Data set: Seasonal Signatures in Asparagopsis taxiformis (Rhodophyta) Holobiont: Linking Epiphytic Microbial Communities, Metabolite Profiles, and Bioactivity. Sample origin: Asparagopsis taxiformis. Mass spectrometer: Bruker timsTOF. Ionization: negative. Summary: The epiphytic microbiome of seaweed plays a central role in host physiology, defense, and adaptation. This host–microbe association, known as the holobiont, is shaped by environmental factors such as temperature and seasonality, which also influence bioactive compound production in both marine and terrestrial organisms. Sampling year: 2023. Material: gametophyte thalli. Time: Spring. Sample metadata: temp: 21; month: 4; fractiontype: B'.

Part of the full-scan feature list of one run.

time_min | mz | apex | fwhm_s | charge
0.44 | 118.9985 | 9.4e3 | 7 | -
0.44 | 137.0090 | 5.4e3 | 7 | -
0.47 | 276.8202 | 1.7e5 | 7 | -
0.47 | 274.8223 | 1.6e5 | 7 | -
0.47 | 177.8695 | 1.3e5 | 7 | -
0.47 | 160.8429 | 8.9e4 | 7 | -
0.47 | 281.9171 | 7.8e4 | 5 | -
0.47 | 201.9907 | 7.1e4 | 7 | -
0.47 | 199.9927 | 7.0e4 | 7 | -
0.47 | 175.8715 | 6.4e4 | 7 | -
0.47 | 179.8674 | 6.1e4 | 7 | -
0.47 | 278.8181 | 5.6e4 | 7 | -
0.47 | 272.8244 | 5.5e4 | 7 | -
0.47 | 162.8409 | 4.4e4 | 7 | -
0.47 | 158.8449 | 4.3e4 | 7 | -
0.47 | 279.9190 | 4.1e4 | 5 | -
0.47 | 373.7729 | 3.9e4 | 7 | -
0.47 | 283.9151 | 3.7e4 | 5 | -
0.47 | 257.7957 | 3.6e4 | 7 | -
0.47 | 259.7938 | 3.4e4 | 7 | -
0.47 | 279.7776 | 2.9e4 | 5 | -
0.47 | 375.7709 | 2.7e4 | 8 | -
0.47 | 281.7758 | 2.5e4 | 5 | -
0.47 | 378.7281 | 1.4e4 | 8 | -
0.47 | 261.7915 | 1.2e4 | 5 | -
0.47 | 255.7974 | 1.2e4 | 5 | -
0.47 | 116.9827 | 3.8e3 | 8 | -
0.50 | 262.8383 | 1.3e6 | 7 | 1
0.50 | 216.8328 | 9.2e5 | 5 | 1
0.50 | 260.8404 | 6.5e5 | 7 | 1
0.50 | 244.8278 | 1.9e5 | 5 | -
0.50 | 128.8932 | 1.6e5 | 5 | -
0.50 | 126.8954 | 1.3e5 | 5 | -
0.50 | 344.7626 | 1.2e5 | 7 | -
0.50 | 342.7648 | 1.1e5 | 7 | -
0.50 | 182.8249 | 1.0e5 | 7 | -
0.50 | 242.8299 | 9.2e4 | 5 | -
0.50 | 246.8258 | 9.0e4 | 5 | -
0.50 | 490.6627 | 7.4e4 | 5 | -
0.50 | 508.6733 | 6.2e4 | 5 | -
0.50 | 184.8228 | 5.6e4 | 7 | -
0.50 | 218.8485 | 5.6e4 | 5 | -
0.50 | 180.8269 | 5.4e4 | 7 | -
0.50 | 488.6649 | 4.9e4 | 5 | -
0.50 | 492.6609 | 4.7e4 | 5 | -
0.50 | 218.8886 | 4.4e4 | 7 | -
0.50 | 506.6755 | 4.2e4 | 5 | -
0.50 | 348.7346 | 4.1e4 | 7 | -
0.50 | 340.7667 | 3.9e4 | 5 | -
0.50 | 510.6714 | 3.9e4 | 5 | -
0.50 | 346.7607 | 3.9e4 | 5 | -
0.50 | 130.8904 | 3.8e4 | 5 | -
0.50 | 178.8443 | 2.8e4 | 16 | -
0.50 | 220.8464 | 2.7e4 | 5 | -
0.50 | 180.8422 | 2.5e4 | 16 | -
0.50 | 142.9171 | 2.3e4 | 11 | -
0.50 | 140.9192 | 2.2e4 | 11 | -
0.50 | 170.8855 | 2.1e4 | 7 | -
0.50 | 286.7314 | 1.8e4 | 5 | -
0.50 | 284.7333 | 1.8e4 | 8 | -
0.50 | 172.8832 | 1.6e4 | 7 | -
0.50 | 385.8228 | 1.4e4 | 5 | -
0.50 | 364.7463 | 1.4e4 | 5 | -
0.50 | 120.9697 | 1.4e4 | 7 | -
0.50 | 174.8812 | 1.3e4 | 7 | -
0.50 | 366.7444 | 1.2e4 | 5 | -
0.50 | 196.8891 | 1.2e4 | 8 | -
0.50 | 138.9802 | 1.1e4 | 8 | -
0.50 | 190.8967 | 8.7e3 | 11 | -
0.50 | 138.9222 | 7.0e3 | 11 | -
0.50 | 136.9242 | 6.9e3 | 11 | -
0.50 | 388.6393 | 6.6e3 | 5 | -
0.50 | 282.7349 | 5.6e3 | 5 | -
0.50 | 288.7303 | 5.4e3 | 7 | -
0.50 | 160.9222 | 3.1e3 | 7 | -
0.50 | 181.8424 | 3.1e3 | 10 | -
0.53 | 172.8429 | 3.9e6 | 7 | 1
0.53 | 170.8449 | 2.0e6 | 7 | 1
0.53 | 214.8349 | 4.6e5 | 5 | 1
0.53 | 220.8292 | 2.8e5 | 7 | -
0.53 | 346.7369 | 4.0e4 | 7 | -
0.53 | 103.0037 | 3.9e4 | 9 | -
0.53 | 346.7784 | 3.0e4 | 7 | -
0.53 | 228.8329 | 2.1e4 | 11 | -
0.53 | 181.0539 | 1.7e4 | 7 | -
0.53 | 256.8279 | 1.5e4 | 5 | -
0.53 | 350.7325 | 1.3e4 | 7 | -
0.53 | 254.8299 | 1.2e4 | 5 | -
0.53 | 348.7765 | 1.1e4 | 7 | -
0.53 | 230.8311 | 1.0e4 | 11 | -
0.53 | 252.8328 | 1.0e4 | 7 | -
0.53 | 192.8947 | 8.4e3 | 12 | -
0.53 | 302.7889 | 8.4e3 | 12 | -
0.53 | 324.7543 | 7.0e3 | 7 | -
0.53 | 326.7520 | 6.4e3 | 7 | -
0.53 | 218.8717 | 6.2e3 | 7 | -
0.53 | 300.7922 | 5.8e3 | 11 | -
0.53 | 330.7835 | 4.5e3 | 9 | -
0.53 | 394.7619 | 3.6e3 | 7 | -
0.53 | 328.7852 | 3.6e3 | 7 | -
0.53 | 300.7740 | 3.4e3 | 7 | -
0.56 | 126.9049 | 2.5e6 | 9 | -
0.56 | 380.7142 | 9.7e4 | 13 | -
0.56 | 247.9791 | 4.3e4 | 9 | -
0.56 | 390.7507 | 3.2e4 | 9 | -
0.56 | 228.8133 | 2.4e4 | 22 | -
0.56 | 230.8113 | 2.3e4 | 23 | -
0.56 | 375.8914 | 2.1e4 | 7 | -
0.56 | 392.7490 | 1.7e4 | 9 | -
0.56 | 388.7524 | 1.5e4 | 9 | -
0.56 | 271.8442 | 1.4e4 | 6 | -
0.56 | 134.9855 | 6.3e3 | 9 | -
0.56 | 304.7860 | 5.4e3 | 12 | -
0.56 | 332.7203 | 4.8e3 | 10 | -
0.59 | 276.7995 | 6.4e4 | 14 | -
0.59 | 226.8310 | 2.8e4 | 17 | -
0.59 | 188.9055 | 2.0e4 | 11 | -
0.59 | 120.9104 | 5.3e3 | 33 | -
0.59 | 118.9125 | 5.2e3 | 39 | -
0.59 | 227.8306 | 3.1e3 | 15 | -
0.67 | 202.8361 | 1.7e4 | 17 | -
0.70 | 200.8379 | 3.5e4 | 18 | -
0.70 | 198.8401 | 1.8e4 | 17 | -
0.76 | 230.8487 | 5.5e4 | 22 | 1
0.82 | 228.8507 | 2.9e4 | 23 | -
0.84 | 214.8939 | 2.1e4 | 18 | -
0.84 | 212.8961 | 1.5e4 | 20 | -
0.92 | 258.8436 | 1.5e5 | 44 | 1
0.92 | 256.8457 | 7.6e4 | 44 | 1
1.61 | 217.0033 | 7.9e3 | 186 | -
2.02 | 222.9151 | 3.1e3 | 211 | -
2.30 | 202.8672 | 5.8e3 | 52 | -
2.30 | 206.8622 | 4.4e3 | 49 | -
2.40 | 204.8649 | 9.0e3 | 46 | -
3.60 | 250.8125 | 5.9e4 | 60 | 1
3.65 | 248.8147 | 8.1e4 | 62 | 1
3.67 | 246.8169 | 3.9e4 | 63 | 1
3.94 | 276.8185 | 3.5e3 | 24 | -
3.98 | 274.8207 | 5.9e3 | 29 | -
4.19 | 238.8261 | 3.3e3 | 22 | -
4.41 | 290.7666 | 2.1e4 | 49 | -
4.41 | 310.7751 | 3.5e3 | 44 | -
4.43 | 292.7645 | 5.8e4 | 46 | 1
4.45 | 312.7731 | 3.8e3 | 41 | -
4.47 | 296.7603 | 1.9e4 | 46 | -
4.55 | 282.7757 | 2.3e4 | 15 | -
4.55 | 280.7779 | 9.3e3 | 14 | -
4.57 | 284.7733 | 2.0e4 | 15 | -
4.57 | 286.7708 | 7.1e3 | 15 | -
4.81 | 182.8250 | 4.9e4 | 295 | -
4.81 | 180.8271 | 2.7e4 | 148 | -
4.81 | 242.1766 | 3.9e3 | 8 | -
4.83 | 184.8229 | 2.5e4 | 294 | -
4.88 | 332.7185 | 2.3e4 | 18 | -
4.88 | 118.8905 | 4.6e3 | 17 | -
4.88 | 209.1546 | 3.2e3 | 10 | -
4.88 | 388.7434 | 3.1e3 | 22 | -
4.88 | 372.7306 | 3.0e3 | 21 | -
4.91 | 328.7232 | 2.5e5 | 18 | 1
4.91 | 326.7254 | 2.1e5 | 18 | 1
4.91 | 324.7276 | 6.0e4 | 18 | 1
4.91 | 116.8933 | 1.6e4 | 19 | -
4.91 | 114.8955 | 1.2e4 | 18 | -
4.91 | 374.7283 | 3.6e3 | 21 | -
4.93 | 178.8442 | 7.6e3 | 108 | -
4.93 | 184.8832 | 5.3e3 | 26 | -
4.93 | 284.7345 | 3.4e3 | 48 | -
4.95 | 346.7787 | 3.1e3 | 94 | -
5.00 | 140.9193 | 3.8e3 | 92 | -
5.00 | 169.1232 | 3.7e3 | 10 | -
5.07 | 181.1346 | 1.4e5 | 10 | 1
5.18 | 138.9400 | 1.8e4 | 8 | -
5.18 | 140.9379 | 1.7e4 | 9 | -
5.18 | 124.9244 | 7.0e3 | 9 | -
5.18 | 126.9220 | 6.6e3 | 9 | -
5.20 | 180.8421 | 7.4e3 | 93 | -
5.20 | 118.9114 | 3.3e3 | 152 | -
5.22 | 228.8329 | 2.2e4 | 43 | -
5.25 | 375.6739 | 1.0e4 | 35 | -
5.27 | 602.5132 | 3.3e3 | 30 | -
5.29 | 160.8430 | 3.5e5 | 54 | -
5.29 | 226.8347 | 1.2e4 | 43 | -
5.29 | 230.8309 | 1.2e4 | 43 | -
5.29 | 240.0789 | 3.1e3 | 29 | -
5.31 | 372.6726 | 4.4e5 | 37 | 1
5.31 | 370.6747 | 2.9e5 | 37 | 1
5.31 | 158.8450 | 1.7e5 | 54 | -
5.31 | 162.8409 | 1.6e5 | 53 | -
5.31 | 368.6767 | 7.1e4 | 37 | 1
5.31 | 308.7593 | 5.0e3 | 32 | -
5.31 | 432.6936 | 4.8e3 | 38 | -
5.31 | 310.7572 | 4.7e3 | 33 | -
5.33 | 416.6796 | 4.9e3 | 43 | -
5.33 | 390.6835 | 4.2e3 | 36 | -
5.33 | 434.6915 | 4.0e3 | 37 | -
5.35 | 376.6686 | 6.9e4 | 37 | 1
5.35 | 239.0777 | 1.8e4 | 30 | -
5.35 | 420.6749 | 4.6e3 | 22 | -
5.35 | 392.6817 | 3.1e3 | 31 | -
5.39 | 418.6768 | 6.9e3 | 36 | -
